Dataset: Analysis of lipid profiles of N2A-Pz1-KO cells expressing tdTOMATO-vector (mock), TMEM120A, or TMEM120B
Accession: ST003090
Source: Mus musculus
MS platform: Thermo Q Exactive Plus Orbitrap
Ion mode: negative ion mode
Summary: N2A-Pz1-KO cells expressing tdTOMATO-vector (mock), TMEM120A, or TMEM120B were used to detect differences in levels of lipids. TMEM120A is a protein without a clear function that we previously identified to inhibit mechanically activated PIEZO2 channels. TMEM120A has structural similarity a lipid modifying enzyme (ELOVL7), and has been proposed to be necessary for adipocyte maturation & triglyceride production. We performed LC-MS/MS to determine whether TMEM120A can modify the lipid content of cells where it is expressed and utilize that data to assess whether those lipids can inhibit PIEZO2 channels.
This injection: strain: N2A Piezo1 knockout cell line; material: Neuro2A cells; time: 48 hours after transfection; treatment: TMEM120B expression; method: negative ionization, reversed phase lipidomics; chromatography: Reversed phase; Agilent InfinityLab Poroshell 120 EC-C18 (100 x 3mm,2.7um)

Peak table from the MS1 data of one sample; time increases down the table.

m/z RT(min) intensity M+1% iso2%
307.9975 12.13 4.3e4 - -
449.0417 12.13 1.1e5 - -
620.4145 12.13 7.8e4 - -
909.5127 12.13 4.4e4 - -
481.0214 12.13 4.2e4 - -
633.4372 12.14 2.2e5 44 -
388.0294 12.14 4.4e4 - -
218.0316 12.15 3.4e5 - -
780.5421 12.15 2.7e5 - -
883.5219 12.15 9.3e4 - -
611.2771 12.16 1.3e5 - -
234.9758 12.16 8.5e4 - -
591.2885 12.16 5.8e4 - -
693.2806 12.16 4.3e4 - -
509.2857 12.17 1.9e5 - -
855.5065 12.17 1.2e5 47 -
600.4284 12.17 8.5e4 - -
340.2030 12.17 8.3e4 - -
411.3842 12.17 5.5e4 - -
444.0697 12.17 5.2e4 - -
383.3167 12.18 1.0e5 - -
934.2990 12.18 9.4e4 - -
433.2545 12.18 9.3e4 - -
498.9696 12.18 8.1e4 - -
213.1496 12.18 7.6e4 - -
369.2450 12.18 7.5e4 - -
838.5852 12.18 6.5e4 - -
239.0597 12.18 6.4e4 - -
402.3078 12.19 2.0e5 - -
423.2258 12.19 2.0e5 - -
470.2542 12.19 1.5e5 - -
482.2543 12.19 1.4e5 - -
403.3043 12.19 3.3e5 - -
827.5072 12.19 1.5e5 - -
428.2862 12.19 1.4e5 - -
505.2286 12.19 8.5e4 - -
793.5047 12.20 2.5e5 - -
443.0663 12.20 2.0e5 - -
445.0634 12.20 1.7e5 - -
769.5041 12.20 1.4e5 - -
831.5050 12.20 1.2e5 - -
458.2957 12.21 3.3e5 - -
570.5456 12.21 2.7e5 - -
833.2929 12.21 2.1e5 - -
1056.5409 12.21 1.9e5 85 -
216.0383 12.21 1.2e5 - -
475.0303 12.21 9.3e4 - -
221.0231 12.22 3.3e5 - -
320.2441 12.22 2.6e5 - -
465.3068 12.22 1.8e5 - -
277.1810 12.22 1.6e5 - -
283.5669 12.22 1.3e5 - -
432.3392 12.22 1.0e5 - -
565.5203 12.23 2.7e5 - -
977.7788 12.23 2.7e5 - -
459.2922 12.23 2.4e5 - -
539.4142 12.23 2.4e5 - -
693.4727 12.23 2.4e5 - -
321.2798 12.23 2.3e5 - -
463.2440 12.23 2.1e5 - -
220.0267 12.24 3.1e5 - -
530.2765 12.24 2.1e5 - -
882.5246 12.24 2.0e5 - -
477.0273 12.24 1.8e5 - -
461.2875 12.25 1.9e5 - -
266.1511 12.25 1.7e5 - -
609.5831 12.25 1.7e5 - -
383.1893 12.25 1.5e5 - -
503.2987 12.25 1.3e5 - -
433.2544 12.25 1.2e5 - -
808.2446 12.25 9.0e4 - -
430.3394 12.26 3.2e5 - -
286.2709 12.26 3.0e5 - -
896.7785 12.26 2.4e5 - -
1057.5441 12.26 2.3e5 - -
219.0301 12.26 1.9e5 - -
282.9609 12.26 1.5e5 - -
835.2638 12.26 1.2e5 - -
235.0224 12.26 1.1e5 - -
611.2768 12.26 1.5e5 - -
263.0344 12.27 3.3e5 - -
283.2134 12.27 2.9e5 - -
744.6028 12.27 2.0e5 - -
407.3140 12.27 1.4e5 - -
351.2515 12.28 2.9e5 - -
673.5288 12.28 2.9e5 - -
283.3176 12.28 2.8e5 - -
450.2449 12.28 2.3e5 - -
978.7829 12.28 2.1e5 - -
445.3533 12.28 2.1e5 - -
915.6018 12.28 1.8e5 - -
429.0506 12.28 1.7e5 - -
441.2533 12.28 1.6e5 - -
806.5572 12.28 1.3e5 - -
283.3965 12.28 1.2e5 - -
387.3286 12.29 2.6e5 - -
347.2869 12.29 2.2e5 - -
901.5244 12.29 1.5e5 - -
441.0692 12.29 1.5e5 - -
220.9906 12.29 1.1e5 - -
